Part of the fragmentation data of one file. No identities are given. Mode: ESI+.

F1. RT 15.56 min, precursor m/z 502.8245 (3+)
404.8464|100 386.8365|60 284.8886|24 604.5234|20
632.1326|17 527.3360|16 350.8439|15 113.3630|14
164.9311|13 111.3986|13

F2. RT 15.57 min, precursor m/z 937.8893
636.5901|100 607.5544|97 663.6147|84 637.5944|77
269.7164|59 409.8253|59 323.1287|57 120.0167|53

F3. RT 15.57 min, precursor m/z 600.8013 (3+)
404.8477|100 386.8351|26 1359.3411|16 1106.8585|16
250.6894|10 208.4395|8 178.9088|7 154.5172|7

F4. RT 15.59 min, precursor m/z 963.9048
664.6253|100 503.5874|78 78.0052|66 225.2272|63

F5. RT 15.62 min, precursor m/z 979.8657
979.8601|100 762.7244|22 293.8835|19 630.4639|18
167.0876|17 79.0348|13 80.9128|13

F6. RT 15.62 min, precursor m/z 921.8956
648.6251|100 647.6153|67 621.6015|55 368.4391|44
97.1012|43 420.3723|41 656.2680|40 420.3152|38
513.2173|37 215.8310|33

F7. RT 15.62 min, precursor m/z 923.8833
650.6110|100 538.4871|60 758.7513|57 678.6559|56
910.6035|56 875.6115|55 84.0881|52 669.1614|51
393.7145|51 85.0451|50

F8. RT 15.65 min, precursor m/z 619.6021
487.3927|100 139.1007|87 143.1178|83 482.1917|81
158.0300|80 121.1283|73

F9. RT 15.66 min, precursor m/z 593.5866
593.5828|100 85.1011|75 182.9197|69 73.0574|59
101.9783|59 77.9298|58

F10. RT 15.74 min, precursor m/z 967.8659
967.8604|100 625.7739|9 140.9242|9 171.0825|8
85.0226|6

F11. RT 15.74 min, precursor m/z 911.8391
911.8340|100 822.2178|20 442.4731|20 332.1639|18
273.2086|18 400.8244|18 466.1241|16 338.6916|15
350.7818|14 89.0116|13

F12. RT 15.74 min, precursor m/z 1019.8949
1019.8958|100 536.2434|9 101.8739|6 115.1352|6

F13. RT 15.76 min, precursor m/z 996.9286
313.7446|100 321.1990|92 117.0669|77 122.0807|74
118.9749|69 116.1451|69

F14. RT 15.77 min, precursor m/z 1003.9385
716.6515|100 144.8373|71 620.5940|70 171.9024|66
231.1969|64 201.9692|55

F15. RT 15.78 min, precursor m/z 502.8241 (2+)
404.8438|100 386.8354|76 284.8871|28 613.5966|21
618.4159|21 247.7087|18 241.5399|17 252.5793|17
260.1693|17

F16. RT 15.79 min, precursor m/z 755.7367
370.3544|100 371.3581|85 369.3508|29 372.3604|19
505.2204|18 388.7836|18 155.0517|16 396.1115|16
65.0139|15 76.0895|15

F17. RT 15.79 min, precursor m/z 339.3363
339.3346|100 142.9478|73 84.0805|21 87.0511|6

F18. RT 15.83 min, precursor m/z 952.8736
952.8723|100 181.1217|11 265.2786|10 760.6777|9
512.6080|9 216.2702|9 546.1697|9 690.4763|9
471.1396|8 293.0144|8

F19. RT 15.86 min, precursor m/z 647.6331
438.4985|100 56.0576|95 148.9126|83 218.0651|82
168.0692|82 151.9640|79 136.8361|76

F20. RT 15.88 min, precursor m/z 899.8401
899.8400|100 291.2630|13 452.2502|11 716.3253|11
181.8547|9

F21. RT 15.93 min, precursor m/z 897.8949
198.8319|100 271.1891|82 187.9754|76 77.1004|72
109.9736|68 71.0852|66

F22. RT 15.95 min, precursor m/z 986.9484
280.0680|100 862.3031|99 831.4498|98 217.9815|87
359.0318|87 128.9163|77 270.9237|76 159.0695|75

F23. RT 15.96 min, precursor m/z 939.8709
939.8628|100 242.2765|30 417.4275|28 303.7161|27
769.7399|26 361.9397|24 335.8484|23 67.9092|22

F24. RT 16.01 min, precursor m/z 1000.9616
701.6741|100 466.1499|51 195.9030|50 454.2905|48
124.1240|45 549.9958|45 511.3036|44 486.1713|44
503.5000|42 83.0854|41

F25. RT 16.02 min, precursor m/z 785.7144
785.7186|100 417.3676|30 264.8949|22 360.3824|21
462.2307|20 485.3194|20 82.8941|19 179.9941|19
377.8654|18 76.9946|16

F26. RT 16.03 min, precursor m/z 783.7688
371.3597|100 370.3510|100 369.3502|47 372.3587|43
642.6575|26 609.2884|26 648.0268|22 263.7803|22
71.0013|19 103.0714|19

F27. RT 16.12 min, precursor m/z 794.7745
383.3644|100 301.2872|41 369.3489|35 73.9352|11

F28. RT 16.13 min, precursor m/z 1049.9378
1049.9320|100 91.2915|37 91.2966|32 607.5910|29
880.4586|29 237.5526|24 153.6463|24 106.2111|23
98.7349|22 201.5017|21

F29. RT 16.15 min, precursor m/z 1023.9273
1023.9194|100 272.1037|17 90.9958|17 187.1186|17
87.0664|15

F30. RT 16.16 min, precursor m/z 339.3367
339.3359|100 142.9477|51 84.0807|18 202.0557|5
152.1895|4 141.8860|4 98.1186|4

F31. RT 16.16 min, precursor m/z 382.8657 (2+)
284.8879|100 164.9295|49 262.9065|25 266.8779|23
142.9475|10 244.8952|7 565.9507|6 317.8168|5
71.2216|5 100.4383|5

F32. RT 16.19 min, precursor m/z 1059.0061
462.3715|100 914.6797|100 880.4484|88 785.7219|84
215.0252|83 147.9103|76 88.9891|64

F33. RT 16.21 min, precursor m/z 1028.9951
729.6984|100 782.0975|53 196.8823|52 261.8728|51
455.9675|50 95.0983|49

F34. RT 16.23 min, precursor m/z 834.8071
369.3498|100 664.5714|17 198.0161|17 150.1528|16
785.5723|16 123.0057|16 161.1324|15 149.8612|15

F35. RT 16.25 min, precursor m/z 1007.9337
1007.9233|100 518.3314|30 685.9390|28 344.7733|25
155.8497|24 189.8726|23 215.7829|22

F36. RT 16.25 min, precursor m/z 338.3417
142.9476|100 338.3403|17 281.2615|5 240.0268|5
321.3129|4 235.7551|4 313.9213|4 151.8286|4
70.9663|4 281.9319|4

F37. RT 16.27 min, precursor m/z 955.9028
955.9038|100 634.7416|22 75.9863|16 66.9731|13

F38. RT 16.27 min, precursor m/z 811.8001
370.3535|100 371.3578|78 369.3519|56 790.3904|37
519.4971|37 325.9959|30 301.7693|30 69.0484|26

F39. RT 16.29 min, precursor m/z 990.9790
136.4429|100 703.6890|97 155.2340|97 225.8671|88
79.3199|83 175.1013|80 73.3968|80 109.4938|78
84.3008|70

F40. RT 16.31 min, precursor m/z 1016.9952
743.7380|100 101.0902|53 621.5312|52 97.1134|51
149.8262|50 71.0851|50 542.2610|48 102.9689|47
76.1008|44

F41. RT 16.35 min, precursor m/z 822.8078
369.3501|100 383.3646|39 287.2711|13 91.0206|11
188.9645|11 301.2867|11

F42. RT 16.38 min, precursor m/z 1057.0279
757.7369|100 683.8471|50 587.7802|49 469.1288|48
451.5129|46 159.1926|43 110.1369|41

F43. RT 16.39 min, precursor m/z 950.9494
712.4298|100 949.3531|100 521.4962|98 691.0811|92
161.9742|78 161.1387|71

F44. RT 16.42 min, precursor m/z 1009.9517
1009.9525|100 712.1051|19 414.9122|16 99.1074|15

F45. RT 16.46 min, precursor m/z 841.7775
841.7784|100 815.4902|29 553.3022|26 473.4323|25
185.8905|21 72.0803|20

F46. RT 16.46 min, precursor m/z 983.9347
983.9319|100 759.8661|25 294.1235|19 278.8846|18
464.9990|17

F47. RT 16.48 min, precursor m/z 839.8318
370.3539|100 371.3550|91 369.3515|36 402.2688|35
89.9093|29 470.3727|29 139.8639|28 67.9331|22

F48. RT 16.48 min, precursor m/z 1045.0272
771.7523|100 619.5938|85 286.8391|83 181.0289|74
162.1538|71 116.8987|66

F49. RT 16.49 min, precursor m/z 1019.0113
745.7347|100 127.1231|58 115.2265|57 94.0111|56
78.3581|49

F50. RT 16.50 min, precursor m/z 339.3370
339.3361|100 142.9476|58 84.0805|22 222.2736|6
88.9202|5

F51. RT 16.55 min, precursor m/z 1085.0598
785.7672|100 962.8969|72 123.1169|71 112.0191|68
245.8512|67 133.9465|65

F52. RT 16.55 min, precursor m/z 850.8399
369.3499|100 383.3658|27 587.2064|17 702.1072|16
571.6149|16 333.6665|15 649.6873|15 230.0015|15
197.1737|15 109.1015|13

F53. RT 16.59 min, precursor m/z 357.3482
357.3459|100 339.3351|17 234.8781|8 235.2785|7
210.8604|6

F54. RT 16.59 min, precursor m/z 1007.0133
733.7334|100 977.3205|40 491.7218|32 372.9815|30
89.1052|30 470.5180|29 85.1014|28 159.1473|26
90.0643|26 76.9575|24

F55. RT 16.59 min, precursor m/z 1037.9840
1037.9823|100 759.8679|25 991.3989|23 103.1420|20
254.7444|20 152.1958|20 183.0284|20 134.0795|18

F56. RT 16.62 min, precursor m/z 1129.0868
829.7925|100 884.1974|92 488.0613|69 1089.2190|67
395.2608|57 759.8482|57 315.8602|53 93.9098|52
84.0738|49 78.0634|47

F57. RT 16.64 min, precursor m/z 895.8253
442.3416|100 338.3637|100 516.6523|92 228.9620|90
361.8741|82 105.9777|75 71.8939|72

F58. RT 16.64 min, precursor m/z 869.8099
869.8064|100 463.5491|29 508.9519|27 378.0943|27
643.2570|27 525.0775|24

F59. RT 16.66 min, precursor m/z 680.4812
607.3885|100 551.3299|71 663.4470|63 495.2664|26
634.4975|18 432.2153|17 297.3672|16 602.5771|16
145.0093|14 63.9694|12

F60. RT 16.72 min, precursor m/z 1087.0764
787.7889|100 314.3840|76 457.3930|73 209.7765|71
172.9652|68 85.1009|58

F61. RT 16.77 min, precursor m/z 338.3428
142.9477|100 338.3412|23 321.3124|7 265.0652|5
156.8591|5 59.0604|4 148.0479|4 145.1054|4
95.0102|4 86.9102|4

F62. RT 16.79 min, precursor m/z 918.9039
369.3513|100 101.5135|16 221.5167|15 147.1158|15
161.1002|14 109.6826|14

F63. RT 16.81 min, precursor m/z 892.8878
369.3503|100 545.3524|12 250.9900|12 551.1721|12
88.0049|10 170.0616|10 130.1380|10

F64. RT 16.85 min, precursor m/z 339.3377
339.3357|100 142.9477|42 84.0804|24 111.1088|5
84.0763|5 236.2416|4 56.0288|4

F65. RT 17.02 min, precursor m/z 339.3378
339.3358|100 142.9477|41 84.0803|25 164.9302|5
125.8724|4 263.7447|4 73.0490|3

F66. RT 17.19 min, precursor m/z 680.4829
607.3881|100 663.4556|84 551.3235|68 237.1355|20
523.8172|20 361.8138|19 322.1276|18 529.8089|18
238.7673|17

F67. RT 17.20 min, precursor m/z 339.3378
339.3358|100 142.9478|35 84.0805|21 144.0144|5
63.9212|4

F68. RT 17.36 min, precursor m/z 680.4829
607.3912|100 663.4520|71 551.3278|59 495.2670|20
607.4836|17 519.8943|17 534.9391|16 656.7474|14
112.9880|14 116.9560|13

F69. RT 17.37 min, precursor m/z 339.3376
339.3354|100 142.9474|31 84.0806|22 60.0397|4
121.9908|4 74.0018|3 71.9455|3

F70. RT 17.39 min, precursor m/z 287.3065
287.3045|100 270.2775|11 166.9687|7 276.1698|6
194.8529|6 83.9248|6

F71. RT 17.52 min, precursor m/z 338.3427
142.9477|100 338.3390|25 306.9781|8 321.3123|7
63.9683|6 53.9342|5 80.9780|5

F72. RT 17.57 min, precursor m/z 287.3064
287.3049|100 270.2789|11 203.0004|6 77.8722|5

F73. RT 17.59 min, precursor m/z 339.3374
339.3356|100 142.9475|29 84.0805|20 139.1253|5
97.9868|5 94.9611|4 75.0159|4

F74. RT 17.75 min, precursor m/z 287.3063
287.3044|100 270.2781|9 270.8056|4 224.9384|3
55.9962|3 53.9522|3 56.0342|2

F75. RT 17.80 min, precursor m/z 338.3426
142.9474|100 338.3403|52 128.1057|14 125.0458|13
109.1009|11 95.0761|11 94.9294|11 243.2913|11

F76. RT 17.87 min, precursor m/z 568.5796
282.2775|100 568.5735|54 268.3009|21 84.0807|20
197.8871|19 132.0863|17 120.8954|14

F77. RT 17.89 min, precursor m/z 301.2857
301.2837|100 103.0864|90 186.9110|67 254.8984|61
283.2723|42 164.9294|37 142.9479|19 284.1824|10
123.1203|9 93.9749|9

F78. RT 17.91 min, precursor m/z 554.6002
268.2988|100 554.5967|29 287.3041|15 341.3510|8
211.1281|2 211.1079|2 292.2961|2 184.8351|2
274.2870|1 55.0335|1

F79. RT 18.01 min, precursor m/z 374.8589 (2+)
357.3464|100 328.8506|60 690.2823|55 373.2390|49
142.7012|46 72.4701|43 95.4444|42 70.4933|36
78.0178|35 76.0696|33

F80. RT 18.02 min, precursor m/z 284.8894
164.9295|100 80.9476|31 266.8773|26 272.8408|16
282.7945|14 159.9712|13 215.1565|11

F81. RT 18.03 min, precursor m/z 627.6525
341.3510|100 627.6514|12 228.7389|10 169.9208|8

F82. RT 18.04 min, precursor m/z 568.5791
282.2783|100 568.5755|60 268.2986|36 84.0806|31
287.3057|16 341.3504|14 106.8652|11

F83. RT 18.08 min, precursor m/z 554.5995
268.2987|100 554.5964|32 287.3049|14 341.3530|7
520.7219|2 232.7391|2 149.1407|2

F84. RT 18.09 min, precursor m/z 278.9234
149.0229|100 164.9295|32 57.0701|24 232.9165|3
205.0849|3 167.0332|3 223.0949|1

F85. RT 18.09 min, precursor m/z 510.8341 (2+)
350.8352|100 396.8387|69 738.2932|43 337.7026|42
191.9823|40 464.8273|39 464.3920|39 475.0922|39
135.9029|38 140.5793|38

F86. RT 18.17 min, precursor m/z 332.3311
332.3296|100 149.0596|34 91.0542|5 58.9250|5
101.0195|5 90.9567|4 65.9206|4 87.9264|4

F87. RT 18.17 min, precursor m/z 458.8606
262.9060|100 164.9296|29 244.8950|12 142.9473|3
128.8802|1 263.1478|1 115.9688|1

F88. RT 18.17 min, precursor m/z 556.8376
262.9061|100 164.9287|10 142.9480|3 219.1836|2
56.0577|1 262.8821|1

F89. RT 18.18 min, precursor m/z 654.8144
262.9059|100 360.8828|9 164.9301|4 317.7657|2
456.2819|2 610.1540|2 145.0217|2 308.2700|2

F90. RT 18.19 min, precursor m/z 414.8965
120.9657|100 218.9423|17

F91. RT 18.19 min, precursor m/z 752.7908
262.9061|100 360.8838|28 344.1287|4 396.3876|3
355.3058|3 317.0519|3 65.0046|3

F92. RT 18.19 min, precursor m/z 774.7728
382.8644|100 349.3371|6 370.3305|5 200.0632|4
126.0438|4 510.5280|4 117.1267|4 59.0419|3

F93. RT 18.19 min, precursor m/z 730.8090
240.9241|100 338.9005|35 142.9473|27 415.4004|4
388.2244|4 70.8780|4 359.7230|4 299.2128|4

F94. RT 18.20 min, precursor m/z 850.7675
262.9060|100 360.8819|82 458.8571|13 680.0360|7
711.2184|7 781.6230|7 454.2712|7 404.4676|7
149.1420|6 223.7397|5

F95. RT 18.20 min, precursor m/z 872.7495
382.8647|100 480.8357|6 279.9406|6 367.0870|5
109.9005|5 358.4135|5 496.9953|5 96.8684|5
112.0731|4

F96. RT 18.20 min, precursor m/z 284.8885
164.9299|100 91.2944|39 266.8766|27 131.7853|22
137.4245|20 153.8233|19 61.7181|16

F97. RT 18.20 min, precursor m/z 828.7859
240.9243|100 338.9008|72 142.9480|20 577.7684|7
88.8754|6 232.1663|6 69.0943|6 63.9298|5

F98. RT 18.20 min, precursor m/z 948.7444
360.8821|100 262.9062|74 458.8572|31 754.8359|15
631.7853|13 285.2394|11 576.8384|11 200.7617|11
381.1163|11 376.3933|10

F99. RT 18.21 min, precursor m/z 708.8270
218.9426|100 120.9657|81 679.7795|5 599.9886|5
380.1253|5 124.8578|4 245.1434|4 167.8236|4
70.8821|3

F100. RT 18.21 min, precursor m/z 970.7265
382.8648|100 480.8397|38 440.4164|14 706.0823|14
548.8113|13 268.9666|12 302.3407|12 341.1463|11

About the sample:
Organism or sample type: Homo sapiens
MS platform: Thermo Q Exactive Orbitrap
Extract: butanol-methanol 1:1
Strain: CWR22res
Material: prostate cancer cells
Genotype: THEM6 overexpression
Sample: chromatography: Reversed phase; Acquity CSH C18 (100 x 2.1mm, 1.7um); condition: CWR22res_T6_OE
Data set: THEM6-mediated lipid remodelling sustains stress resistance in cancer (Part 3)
